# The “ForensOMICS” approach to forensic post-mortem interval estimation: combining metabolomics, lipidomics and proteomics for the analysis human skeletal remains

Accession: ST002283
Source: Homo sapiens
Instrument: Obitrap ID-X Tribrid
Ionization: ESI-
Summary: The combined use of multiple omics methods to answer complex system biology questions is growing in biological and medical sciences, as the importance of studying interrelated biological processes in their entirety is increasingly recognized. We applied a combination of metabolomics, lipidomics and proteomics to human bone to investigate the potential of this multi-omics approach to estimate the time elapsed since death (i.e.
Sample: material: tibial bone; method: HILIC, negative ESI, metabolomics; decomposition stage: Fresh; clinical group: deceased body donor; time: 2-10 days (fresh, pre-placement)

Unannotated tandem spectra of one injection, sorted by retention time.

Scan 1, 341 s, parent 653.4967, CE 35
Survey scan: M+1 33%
mz         int
=====================
101.0656   0.82
224.8440   0.93
229.0180   0.91
479.0992   0.93
521.8626   1.00

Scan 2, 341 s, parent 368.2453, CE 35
mz         int
=====================
66.0075    0.21
87.0270    0.20
224.0758   0.57
268.0656   0.37
296.0969   0.49
317.8003   0.24
324.0913   1.00
361.3474   0.25

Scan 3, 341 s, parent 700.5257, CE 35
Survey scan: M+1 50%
mz         int
=====================
81.8820    0.22
104.0355   0.21
249.8737   0.20
544.6978   0.20
700.5311   1.00

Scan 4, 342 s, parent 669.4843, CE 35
mz         int
=====================
100.8767   0.76
105.8634   0.96
211.9172   0.98
256.8827   0.81
258.9681   0.90
291.2458   0.91
306.3623   0.90
444.6861   1.00
451.2569   0.77
451.8484   0.79

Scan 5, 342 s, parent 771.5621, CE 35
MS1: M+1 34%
mz         int
=====================
100.8993   0.08
115.9092   0.13
183.0236   0.13
188.9279   0.15
189.8446   0.15
229.8430   0.16
385.7213   0.16
631.7656   0.16
711.5419   1.00

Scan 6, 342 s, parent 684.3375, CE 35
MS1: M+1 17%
mz         int
=====================
112.9848   1.00
157.1663   0.20
194.0282   0.19
207.1871   0.19
290.7434   0.23
298.8075   0.20
370.7075   0.20
505.3176   0.27
506.3204   0.80
638.4163   0.56

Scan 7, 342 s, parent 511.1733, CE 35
mz         int
=====================
102.9561   0.53
112.9852   0.40
226.2154   0.22
238.9305   0.57
306.9156   0.25
315.0603   0.34
330.7102   0.21
333.0714   1.00
374.8456   0.21
465.1676   0.89

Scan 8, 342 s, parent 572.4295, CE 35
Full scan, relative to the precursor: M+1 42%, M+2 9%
mz         int
=====================
155.0591   0.02
199.1736   0.02
220.1454   0.03
233.1534   0.20
279.8944   0.02
291.9764   0.02
387.3269   0.02
480.2966   0.03
572.4294   1.00

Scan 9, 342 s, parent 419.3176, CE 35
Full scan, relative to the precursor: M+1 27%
mz         int
=====================
89.0238    1.00
137.0255   0.18
148.9560   0.36
173.1364   0.16
176.0870   0.19
259.1414   0.18
357.2812   0.45

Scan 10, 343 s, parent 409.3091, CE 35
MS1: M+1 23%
mz         int
=====================
69.9256    0.05
105.8653   0.07
156.8486   0.05
160.1701   0.04
218.8357   0.06
362.2882   0.06
391.2305   0.08
409.3091   1.00

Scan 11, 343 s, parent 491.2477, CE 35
mz         int
=====================
69.9786    0.08
100.9330   1.00
115.9200   0.50
131.9463   0.08
158.9746   0.72
286.8116   0.10
304.2671   0.08
307.3787   0.10
331.2665   0.21
445.3522   0.30

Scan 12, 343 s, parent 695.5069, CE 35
mz         int
=====================
119.1618   0.81
129.9741   0.75
183.8954   1.00
306.3817   0.80
434.4606   0.77
435.7336   0.80
438.4115   0.89
531.1268   0.72
593.4487   0.87
692.8400   0.83
